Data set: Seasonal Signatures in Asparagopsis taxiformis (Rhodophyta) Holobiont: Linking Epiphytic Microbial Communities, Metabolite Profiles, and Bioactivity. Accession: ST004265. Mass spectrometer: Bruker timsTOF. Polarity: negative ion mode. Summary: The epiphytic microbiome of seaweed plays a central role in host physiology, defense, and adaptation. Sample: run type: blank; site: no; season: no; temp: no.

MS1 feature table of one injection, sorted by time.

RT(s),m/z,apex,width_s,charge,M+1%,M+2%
11,235.9053,1.3e3,18,-,-,-
12,308.8838,1.2e3,14,-,-,-
17,262.9074,1.4e3,18,-,-,-
22,204.9133,1.3e3,9,-,-,-
32,310.8778,1.3e3,21,-,-,-
32,540.8121,1.2e3,6,-,-,-
33,117.9288,1.4e3,14,-,-,-
40,341.8697,1.1e3,6,-,-,-
45,134.9236,1.2e3,7,-,-,-
54,361.8674,1.1e3,6,-,-,-
55,116.9505,1.1e3,8,-,-,-
57,308.8840,1.2e3,15,-,-,-
61,134.9236,1.4e3,11,-,-,-
64,246.9306,1.1e3,9,-,-,-
67,204.9714,1.3e3,6,-,-,-
73,204.9131,1.4e3,26,-,-,-
73,116.9507,1.2e3,5,-,-,-
80,270.9429,1.2e3,15,-,-,-
97,308.8845,1.2e3,4,-,-,-
98,116.9504,1.3e3,6,-,-,-
113,308.8843,1.3e3,25,-,-,-
117,204.9132,1.4e3,26,-,-,-
117,310.8779,1.4e3,22,-,-,-
121,117.9285,1.4e3,21,-,-,-
128,140.9783,1.3e3,30,-,-,-
129,246.9303,1.2e3,16,-,-,-
137,244.9056,1.2e3,10,-,-,-
146,361.8658,1.4e3,9,-,-,-
146,116.9507,1.1e3,6,-,-,-
148,117.9285,1.4e3,9,-,-,-
148,140.9782,1.2e3,5,-,-,-
152,304.9188,1.1e3,7,-,-,-
163,174.9925,1.4e3,16,-,-,-
163,388.8349,1.1e3,9,-,-,-
166,204.9132,1.4e3,30,-,-,-
170,116.9506,1.2e3,13,-,-,-
173,198.9539,1.4e3,10,-,-,-
174,117.9288,1.3e3,16,-,-,-
187,388.8353,1.3e3,37,-,-,-
191,304.9187,1.2e3,12,-,-,-
198,198.9537,1.3e3,12,-,-,-
199,142.9962,1.5e3,21,-,-,-
200,174.9925,1.3e3,33,-,-,-
227,410.8254,1.4e3,30,-,-,-
228,372.8609,1.2e3,11,-,-,-
229,116.9506,1.4e3,6,-,-,-
230,166.9574,1.4e3,18,-,-,-
238,367.8829,1.5e3,30,-,-,-
242,470.8369,1.1e3,14,-,-,-
244,450.8413,1.4e3,26,-,-,-
244,416.8998,1.4e3,27,-,-,-
249,612.7963,1.4e3,27,-,-,-
261,456.9245,1.4e3,10,-,-,-
262,464.9107,1.4e3,13,-,-,-
263,142.9962,1.4e3,51,-,-,-
263,572.9376,1.1e3,8,-,-,-
264,416.8998,1.4e3,27,-,-,-
264,488.9595,1.4e3,11,-,-,-
264,422.9875,1.1e3,7,-,-,-
266,528.9529,1.3e3,12,-,-,-
266,440.9893,1.2e3,6,-,-,-
276,134.9731,1.2e3,5,-,-,-
278,262.9081,1.4e3,23,-,-,-
279,450.8216,1.4e3,8,-,-,-
279,116.9506,1.3e3,14,-,-,-
280,470.8389,1.2e3,5,-,-,-
282,253.0936,1.3e3,9,-,-,-
283,381.8710,1.3e3,13,-,-,-
283,410.8257,1.3e3,13,-,-,-
284,425.8458,1.4e3,14,-,-,-
285,562.7997,1.2e3,27,-,-,-
286,375.8705,1.4e3,13,-,-,-
288,824.7245,1.2e3,8,-,-,-
289,277.1448,1.4e3,5,-,-,-
322,641.1771,1.0e3,10,-,-,-
324,575.2043,1.4e3,27,-,-,-
337,236.1053,1.2e3,8,-,-,-
339,429.2139,1.3e3,29,-,-,-
340,470.2417,1.4e3,36,-,-,-
355,527.1988,1.5e3,48,-,-,-
361,308.1976,1.2e3,21,-,-,-
367,214.8350,1.4e3,37,-,-,-
369,456.2707,1.4e3,25,-,-,-
371,448.2397,1.3e3,22,-,-,-
378,811.5578,1.2e3,9,-,-,-
380,421.2815,1.4e3,32,-,-,-
380,481.3021,1.2e3,11,-,-,-
381,563.2486,1.4e3,9,-,-,-
384,786.6716,1.1e3,14,-,-,-
385,392.3111,1.3e3,12,-,-,-
385,442.2653,1.2e3,12,-,-,-
386,331.2682,1.2e3,11,-,-,-
395,196.9023,1.3e3,25,-,-,-
396,276.8754,1.3e3,10,-,-,-
407,138.9105,1.2e3,20,-,-,-
414,354.8592,1.3e3,17,-,-,-
418,668.7682,1.4e3,21,-,-,-
418,679.7709,1.2e3,8,-,-,-
420,401.3703,1.4e3,14,-,-,-
422,331.8948,1.3e3,7,-,-,-
423,145.9710,1.3e3,8,-,-,-
426,567.8024,1.5e3,29,-,-,-
426,738.7581,1.3e3,11,-,-,-
426,682.7690,1.3e3,11,-,-,-
426,715.7549,1.3e3,13,-,-,-
432,178.9030,1.2e3,6,-,-,-
434,348.8883,1.4e3,29,-,-,-
434,418.8493,1.2e3,17,-,-,-
435,176.8954,1.4e3,40,-,-,-
437,638.7708,1.2e3,11,-,-,-
438,690.7609,1.1e3,5,-,-,-
440,331.8947,1.3e3,13,-,-,-
444,520.8207,1.3e3,11,-,-,-
451,224.9160,1.4e3,39,-,-,-
453,330.8793,1.4e3,16,-,-,-
455,426.8416,1.3e3,16,-,-,-
456,478.8290,1.3e3,20,-,-,-
458,372.8642,1.4e3,11,-,-,-
458,450.8335,1.4e3,5,-,-,-
466,375.8706,1.2e3,4,-,-,-
470,172.9580,1.4e3,14,-,-,-
470,368.8835,1.2e3,9,-,-,-
480,425.8448,1.4e3,8,-,-,-
483,224.9151,1.4e3,4,-,-,-
487,160.9499,1.2e3,12,-,-,-
490,195.9058,1.3e3,7,-,-,-
491,184.9681,1.4e3,25,-,-,-
497,452.8142,1.2e3,6,-,-,-
501,114.9341,1.4e3,11,-,-,-
503,370.8875,1.2e3,25,-,-,-
504,134.9731,1.4e3,26,-,-,-
505,478.8255,1.3e3,17,-,-,-
505,355.8733,1.1e3,12,-,-,-
508,352.8939,1.1e3,7,-,-,-
511,160.9494,1.3e3,6,-,-,-
514,405.8474,1.3e3,10,-,-,-
515,520.8150,1.4e3,19,-,-,-
516,195.9060,1.1e3,7,-,-,-
518,418.8624,1.2e3,7,-,-,-
519,142.9964,1.3e3,9,-,-,-
522,308.8854,1.4e3,36,-,-,-
526,301.0528,1.5e3,11,-,-,-
532,528.8026,1.4e3,11,-,-,-
537,116.9508,1.3e3,10,-,-,-
539,576.8037,1.4e3,12,-,-,-
540,335.9006,1.3e3,9,-,-,-
540,405.8483,1.2e3,5,-,-,-
540,609.7891,1.1e3,7,-,-,-
541,355.8738,1.5e3,19,-,-,-
546,562.7996,1.5e3,51,-,-,-
547,414.8512,1.4e3,6,-,-,-
547,824.7253,1.4e3,25,-,-,-
549,474.8473,1.3e3,10,-,-,-
553,269.2489,1.4e3,11,-,-,-
556,718.3132,1.1e3,5,-,-,-
560,138.9106,1.3e3,15,-,-,-
564,172.8431,1.3e3,13,-,-,-
564,178.9030,1.2e3,8,-,-,-
570,138.9105,1.5e3,25,-,-,-
576,248.8956,1.4e3,9,-,-,-
590,261.0601,1.4e3,32,-,-,-
590,221.0674,1.3e3,12,-,-,-
593,119.9470,1.3e3,8,-,-,-
596,297.2442,1.4e3,8,-,-,-
596,489.2056,1.3e3,7,-,-,-
604,527.1993,1.4e3,21,-,-,-
607,466.2266,1.4e3,24,-,-,-
608,347.2986,1.0e3,12,-,-,-
614,218.8310,1.3e3,23,-,-,-
615,365.2184,1.2e3,14,-,-,-
616,367.1630,1.5e3,41,-,-,-
617,643.5740,1.3e3,16,-,-,-
623,421.2810,1.4e3,30,-,-,-
623,563.2483,1.3e3,13,-,-,-
627,465.3076,1.3e3,29,-,-,-
630,442.2652,1.3e3,25,-,-,-
630,214.8353,1.3e3,13,-,-,-
630,332.2907,1.3e3,32,-,-,-
632,513.3606,1.5e3,27,-,-,-
636,517.2894,1.5e3,9,-,-,-
637,100.9337,1.5e3,38,-,-,-
637,294.1790,1.4e3,12,-,-,-
644,156.9550,1.5e3,13,-,-,-
645,119.9471,1.2e3,6,-,-,-
651,368.8375,1.4e3,11,-,-,-
660,120.9488,1.4e3,17,-,-,-
663,534.8162,1.2e3,10,-,-,-
663,646.7826,1.2e3,10,-,-,-
664,771.7425,1.4e3,15,-,-,-
664,116.9600,1.3e3,14,-,-,-
666,779.7298,1.2e3,9,-,-,-
667,746.7456,1.4e3,11,-,-,-
667,284.8677,1.4e3,18,-,-,-
667,526.8295,1.3e3,11,-,-,-
667,648.7671,1.3e3,5,-,-,-
667,732.7523,1.2e3,12,-,-,-
668,145.9708,1.3e3,17,-,-,-
668,351.8909,1.2e3,13,-,-,-
669,178.9032,1.4e3,13,-,-,-
670,584.7922,1.4e3,32,-,-,-
